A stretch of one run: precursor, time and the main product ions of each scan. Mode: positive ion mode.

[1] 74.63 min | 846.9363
strong (>30%): 829.106 590.796
medium (5-30%): 830.078 591.790 534.729
weak (<5%): 562.763

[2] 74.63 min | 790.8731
strong (>30%): 773.989 772.870
medium (5-30%): 744.965 605.594 592.810 552.684
weak (<5%): 535.621 328.408

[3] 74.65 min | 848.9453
strong (>30%): 848.944
medium (5-30%): 591.665
weak (<5%): 847.401 846.941 830.937 829.933 592.669 590.662 535.602 534.599

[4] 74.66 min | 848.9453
strong (>30%): 830.234 591.977
medium (5-30%): 829.626 590.997 535.932 534.805

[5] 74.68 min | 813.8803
strong (>30%): 795.988
medium (5-30%): 757.897 743.868 729.918 715.928 701.854 687.811 673.907 659.814 645.733 631.782 617.791 589.704 575.727

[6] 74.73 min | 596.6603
strong (>30%): 358.413

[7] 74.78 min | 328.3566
strong (>30%): 310.359

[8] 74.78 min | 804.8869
strong (>30%): 804.891 300.326
medium (5-30%): 356.389 338.379 328.358 296.332 282.316 184.073
weak (<5%): 786.881 785.861 758.849 608.632 298.311 272.294

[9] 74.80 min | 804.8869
strong (>30%): 787.921 787.109 300.275
medium (5-30%): 786.336 296.303
weak (<5%): 770.975 758.876 301.322

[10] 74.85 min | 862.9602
strong (>30%): 845.999 845.220
medium (5-30%): 844.116 356.408
weak (<5%): 591.599 589.546 563.602

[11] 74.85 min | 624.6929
strong (>30%): 340.385 339.382 338.378 302.333 301.329 300.326
medium (5-30%): 624.701 536.605 329.361
weak (<5%): 535.602 494.560 493.550 452.514 330.363

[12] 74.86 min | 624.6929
strong (>30%): 302.351 301.376
weak (<5%): 535.700

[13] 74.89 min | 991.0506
strong (>30%): 717.774 691.742 689.746 605.626 579.581
medium (5-30%): 974.076 973.126 745.845 719.814 703.873 663.773 661.601 607.637 577.597

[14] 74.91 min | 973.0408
strong (>30%): 956.125 955.132 938.171 664.819
medium (5-30%): 939.108 937.076 927.095 920.119 917.089 913.042 875.065 857.907 843.903 618.832

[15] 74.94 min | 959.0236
strong (>30%): 924.044
medium (5-30%): 942.099 941.240 906.069

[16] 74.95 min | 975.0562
strong (>30%): 958.154 957.125 940.124
medium (5-30%): 939.151 922.046 919.021 900.009 899.119 848.944 703.722
weak (<5%): 919.968 914.975 675.155 666.552

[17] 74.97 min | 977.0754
strong (>30%): 959.177
medium (5-30%): 960.117 942.208 941.192 921.995 705.826 677.794
weak (<5%): 928.175 924.105 703.851 676.054

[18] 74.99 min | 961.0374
strong (>30%): 944.057 926.005
medium (5-30%): 943.412 908.035

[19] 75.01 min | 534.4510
strong (>30%): 296.362 284.337
medium (5-30%): 517.466 516.495 324.385

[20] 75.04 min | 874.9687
strong (>30%): 858.046 857.091
medium (5-30%): 856.074 839.988 618.794 601.627 590.834 578.785 575.499 562.643 522.624
weak (<5%): 591.879 579.707 577.563

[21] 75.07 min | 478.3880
strong (>30%): 419.852 167.994 102.128
medium (5-30%): 336.415 332.407 322.919 309.210 274.706 272.779 248.831 183.026 182.985 166.001 164.859

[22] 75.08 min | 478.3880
strong (>30%): 461.374 460.340
medium (5-30%): 447.526 446.373 442.367 436.531 422.470 421.406 420.444 417.779 366.363 327.361 168.037 151.192

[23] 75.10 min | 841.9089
strong (>30%): 823.961
medium (5-30%): 771.939 757.874 729.829 715.919 701.797 687.877 673.849 645.783 631.830 617.748 603.705 589.655 561.632

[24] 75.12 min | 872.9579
strong (>30%): 855.992 854.991
medium (5-30%): 838.050 836.996 775.005 599.622 578.767 575.541
weak (<5%): 839.112 687.749

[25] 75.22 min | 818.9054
strong (>30%): 801.938
medium (5-30%): 800.955 356.337
weak (<5%): 580.608 562.758

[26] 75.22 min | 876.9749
strong (>30%): 876.975 857.964 619.696 591.665 563.633
medium (5-30%): 858.967 647.727 620.699 618.692 592.668 590.661 564.637 562.630 352.395

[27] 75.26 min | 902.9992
strong (>30%): 886.054 885.268 603.627
medium (5-30%): 884.185 631.747 605.651 602.875 601.625
weak (<5%): 868.047 629.689 604.540 577.609 575.666 547.726

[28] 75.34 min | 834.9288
strong (>30%): 834.928 818.037 817.001 680.745
medium (5-30%): 744.897 638.922 596.795 576.939 563.631 549.466 537.530 535.503 474.425 356.332

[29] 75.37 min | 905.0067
strong (>30%): 888.129 887.393 605.699
medium (5-30%): 886.469 842.062 604.687 603.606 577.580
weak (<5%): 633.783 631.683 607.791 606.705 595.841 550.749

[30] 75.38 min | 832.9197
strong (>30%): 832.928 184.073
medium (5-30%): 814.912 356.388 300.327 97.101
weak (<5%): 648.333 599.401 553.295 349.673 331.124 322.970 259.957 249.822

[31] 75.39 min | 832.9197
strong (>30%): 815.976 814.991
medium (5-30%): 184.049
weak (<5%): 814.353 787.021 552.644 521.539

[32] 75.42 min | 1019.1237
strong (>30%): 955.870 745.705 719.683 717.674 673.548 605.550 528.123 503.898 368.271 314.275 223.962 166.931 158.971 95.085

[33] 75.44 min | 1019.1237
strong (>30%): 1001.249 717.874 605.666
medium (5-30%): 1002.190 984.200 983.260 964.193 745.859 719.868 691.836 689.797 661.793 633.711 551.512

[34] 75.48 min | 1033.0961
strong (>30%): 1016.114 1015.129 999.982 968.091
medium (5-30%): 999.312 998.105 984.015 982.154 980.214 962.359 907.177 733.872 731.630 677.841

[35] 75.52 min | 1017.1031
strong (>30%): 1000.170 999.108 982.149
medium (5-30%): 964.151 961.141 941.263 743.858 717.750 689.720 661.677
weak (<5%): 842.010 715.779 700.805 687.673

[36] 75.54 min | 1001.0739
strong (>30%): 983.057 927.026 904.310 767.071 514.389 478.663 474.779 379.278 324.187 316.100 283.293 207.245 183.965
medium (5-30%): 380.981

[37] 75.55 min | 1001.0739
strong (>30%): 966.221
medium (5-30%): 984.285 983.191 948.145 927.336
weak (<5%): 965.178

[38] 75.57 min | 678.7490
strong (>30%): 300.308 272.291
medium (5-30%): 661.632 660.804 356.405 340.376 338.378 310.343
weak (<5%): 590.672 548.648 352.426

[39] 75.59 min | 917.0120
strong (>30%): 900.053 899.328
medium (5-30%): 898.494 882.134

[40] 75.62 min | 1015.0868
strong (>30%): 998.159 997.257 980.190
medium (5-30%): 981.316 979.192 962.200 959.239 941.228 746.904 713.863 687.828 659.764 398.442 381.468

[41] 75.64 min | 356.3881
strong (>30%): 301.048 297.003 295.862 271.260 269.125 259.295 241.240 215.095 211.948 184.091
medium (5-30%): 293.174 237.160 230.202 223.209

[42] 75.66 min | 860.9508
strong (>30%): 844.016
medium (5-30%): 843.055
weak (<5%): 815.127 300.366

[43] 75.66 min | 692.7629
strong (>30%): 692.765
medium (5-30%): 674.754 380.425 352.394 282.316
weak (<5%): 675.758 604.675 562.629 520.582 381.429 356.389 353.397 286.311 272.295

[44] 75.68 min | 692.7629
strong (>30%): 675.817 674.836 282.352
medium (5-30%): 604.732 562.684 538.605 520.617 381.439 380.463 352.403 300.337 286.316 272.338 244.301

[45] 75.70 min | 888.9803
strong (>30%): 888.989
medium (5-30%): 870.973 646.725 632.707 590.658 576.643 184.073
weak (<5%): 871.982 580.630 356.389 352.392 338.377 300.325 282.315

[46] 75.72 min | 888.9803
strong (>30%): 872.011 871.081
medium (5-30%): 855.111 576.695 356.384 300.291
weak (<5%): 853.975 650.659 604.795 589.615

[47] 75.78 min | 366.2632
strong (>30%): 340.152 309.064
medium (5-30%): 349.300 348.353 324.272 322.343 321.314 307.882 306.132 296.271
weak (<5%): 325.308 292.309 267.267 204.123

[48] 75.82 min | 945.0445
strong (>30%): 928.050 927.271
medium (5-30%): 926.461 910.121
weak (<5%): 370.409 225.149

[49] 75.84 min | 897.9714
strong (>30%): 880.024
medium (5-30%): 842.140 828.103 814.063 799.966 786.028 772.008 757.985 729.909 715.950 687.811 659.868 645.836 631.795

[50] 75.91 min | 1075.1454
strong (>30%): 1058.018 1057.181 1040.272 1027.917 1022.291 997.959
medium (5-30%): 1012.230 1010.226 992.210 801.897 691.808 690.767 689.830 688.831

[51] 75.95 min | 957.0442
strong (>30%): 940.225 939.276 922.143
medium (5-30%): 938.324 925.113 921.243 915.151 901.151 899.159 873.127 859.025 789.032 774.984
weak (<5%): 746.906

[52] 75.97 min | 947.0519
strong (>30%): 930.187 929.512
medium (5-30%): 928.132
weak (<5%): 884.115 675.741 647.845 372.457 225.285

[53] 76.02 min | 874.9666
strong (>30%): 857.975 856.938
medium (5-30%): 575.674 562.637
weak (<5%): 828.969 689.663 603.619 601.669 590.644 577.576 563.759

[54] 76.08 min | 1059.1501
strong (>30%): 1042.087 1041.062 1024.171 1006.126
medium (5-30%): 988.100 983.228
weak (<5%): 1031.971 1023.202 1003.592 990.004 964.105 922.150 823.266 757.896

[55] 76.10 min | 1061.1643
strong (>30%): 1043.126
medium (5-30%): 1044.214 1026.195 1025.178
weak (<5%): 1008.170 1006.030

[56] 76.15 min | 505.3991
strong (>30%): 497.161 488.465 487.476 375.329
medium (5-30%): 478.418 463.378 449.302 445.409 421.400 408.482 241.145 193.215 153.084 151.161

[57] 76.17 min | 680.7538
strong (>30%): 358.395 357.392 356.389
weak (<5%): 339.382

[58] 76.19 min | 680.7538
strong (>30%): 358.376 357.421

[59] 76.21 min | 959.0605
strong (>30%): 942.149 941.312
medium (5-30%): 940.480 924.214 659.750 631.633
weak (<5%): 899.180 603.594

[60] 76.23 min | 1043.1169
strong (>30%): 1026.308 1008.328
medium (5-30%): 1025.236 1007.448 990.172 969.284
weak (<5%): 687.719

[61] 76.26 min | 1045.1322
strong (>30%): 1028.244 1010.236
medium (5-30%): 1027.270 1009.262 992.192
weak (<5%): 716.082 689.810

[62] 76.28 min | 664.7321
strong (>30%): 647.791 646.817
medium (5-30%): 608.458 510.609 384.452 356.432

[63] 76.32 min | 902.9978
strong (>30%): 886.057 885.074
medium (5-30%): 646.857 603.599 591.729 590.755
weak (<5%): 647.938

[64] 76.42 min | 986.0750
strong (>30%): 986.078 955.667 650.345 640.061 163.887 109.100
medium (5-30%): 635.702 622.103 544.802 493.543 474.339 376.865 122.847 118.037

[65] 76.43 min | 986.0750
strong (>30%): 970.073 969.240
medium (5-30%): 952.303 951.222 937.151 929.248 927.218 762.853 687.727 660.844 659.762 650.963 631.582 370.394

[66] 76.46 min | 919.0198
strong (>30%): 902.048 901.111
medium (5-30%): 900.241 884.147 873.217 858.966 831.412 828.826 680.891 662.678 590.740
weak (<5%): 856.998 663.776 646.996

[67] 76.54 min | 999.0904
strong (>30%): 982.117 981.138 964.164
medium (5-30%): 963.145 957.145 955.140 943.163 941.050 915.100 901.260
weak (<5%): 967.223 939.068 747.209 620.744

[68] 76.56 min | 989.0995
strong (>30%): 972.191 971.169
medium (5-30%): 933.002 926.091 715.729 689.774 605.724
weak (<5%): 890.949 885.217 810.129 743.994 661.868 648.896 372.286

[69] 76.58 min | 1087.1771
strong (>30%): 1070.188 1052.148
medium (5-30%): 1069.203 1034.216
weak (<5%): 1031.232 1024.275 834.876

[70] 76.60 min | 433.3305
strong (>30%): 293.198 289.149 275.110 141.125 127.112 85.122
medium (5-30%): 416.266 415.397 321.035 307.176 149.015

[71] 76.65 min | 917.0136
strong (>30%): 900.077 899.159
weak (<5%): 881.994

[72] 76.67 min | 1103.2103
strong (>30%): 1085.290
medium (5-30%): 1086.294 1068.296 1067.369
weak (<5%): 1048.139

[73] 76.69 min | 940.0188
strong (>30%): 922.102
medium (5-30%): 923.117 884.148 870.016 856.133 842.052 813.955 800.008 785.891 771.913 687.877 673.885 645.834 617.788

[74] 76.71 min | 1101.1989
strong (>30%): 1084.301 1083.400 1066.370 1048.319
medium (5-30%): 1093.599 1065.329 1046.213 1026.268 1025.303 1006.233 849.880 802.070 717.892 689.873

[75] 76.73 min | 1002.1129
strong (>30%): 986.186 985.195
medium (5-30%): 968.214 941.734 873.755 870.627 746.819 638.853 637.607 593.739 584.170 412.676 386.433 328.347

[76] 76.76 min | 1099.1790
strong (>30%): 1082.231 1081.160 1064.274
medium (5-30%): 1069.283 1065.573 1063.229 1046.225 1039.377 1025.316 959.780 927.108 797.901 559.630 363.113

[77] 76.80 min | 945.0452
strong (>30%): 927.985
medium (5-30%): 926.357

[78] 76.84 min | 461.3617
strong (>30%): 321.318 307.239 303.183 289.167 155.160 141.128 99.122
medium (5-30%): 149.026
weak (<5%): 443.465 403.338 301.012

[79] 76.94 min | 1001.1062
strong (>30%): 984.333 983.395
medium (5-30%): 982.068 966.280 965.322 941.292 903.146 888.271 595.052 300.343
weak (<5%): 985.138 948.224 646.834 538.920

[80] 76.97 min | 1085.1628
strong (>30%): 1027.684 1011.131 877.764 766.651 557.666 393.229 371.313 253.295 194.251 181.235 178.204 131.082 126.065 109.102

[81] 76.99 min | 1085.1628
strong (>30%): 1068.217 1050.154
medium (5-30%): 1067.222 1032.247 1011.218

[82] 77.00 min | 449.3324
strong (>30%): 309.377 308.254 291.217 290.247 289.233 141.155
medium (5-30%): 432.307 431.456 413.450 393.342 363.264 307.287 150.154 149.182

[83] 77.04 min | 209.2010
strong (>30%): 191.115 167.040 149.015
medium (5-30%): 182.225

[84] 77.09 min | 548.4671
strong (>30%): 537.367 490.331 289.816 264.271 242.053 205.931 145.129
medium (5-30%): 148.875

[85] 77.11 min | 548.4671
strong (>30%): 531.599 530.651 529.983 490.403
medium (5-30%): 513.581 491.081 488.237 380.224 348.328 308.384 305.039 282.224 241.123 229.242

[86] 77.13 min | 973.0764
strong (>30%): 956.146 955.238 938.163
medium (5-30%): 942.994 941.196 926.969 913.199 883.001 777.348 688.870 659.821 607.742 356.437 300.308

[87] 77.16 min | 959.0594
strong (>30%): 942.119 941.173 646.804
medium (5-30%): 647.797

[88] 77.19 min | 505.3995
strong (>30%): 422.335 367.291 345.170 238.221 161.997 143.097 135.022

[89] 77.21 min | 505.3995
strong (>30%): 488.462 487.701
medium (5-30%): 497.154 482.810 477.414 469.350 448.347 447.139 407.101 360.340 351.941 296.331 194.128 183.232

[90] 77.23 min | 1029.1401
strong (>30%): 1012.122 1011.395
medium (5-30%): 1010.495 998.936 994.259 776.621 370.397 225.270
weak (<5%): 993.033 901.147 197.221

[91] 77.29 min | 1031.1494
strong (>30%): 1014.242 1013.325
medium (5-30%): 985.312 972.018 971.100 947.153 910.627 901.218 662.877 467.714
weak (<5%): 798.066 703.928 365.395 252.253

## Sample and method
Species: Homo sapiens
Acquired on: LTQ Orbitrap Velos
Material: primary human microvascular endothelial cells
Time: 24 h
Method: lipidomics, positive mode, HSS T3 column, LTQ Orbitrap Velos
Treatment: mock infection
Extract: MPLEx chloroform phase (lipids)
Project: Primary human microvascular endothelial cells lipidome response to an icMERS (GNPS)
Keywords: omics, lipidomics, MERS-CoV
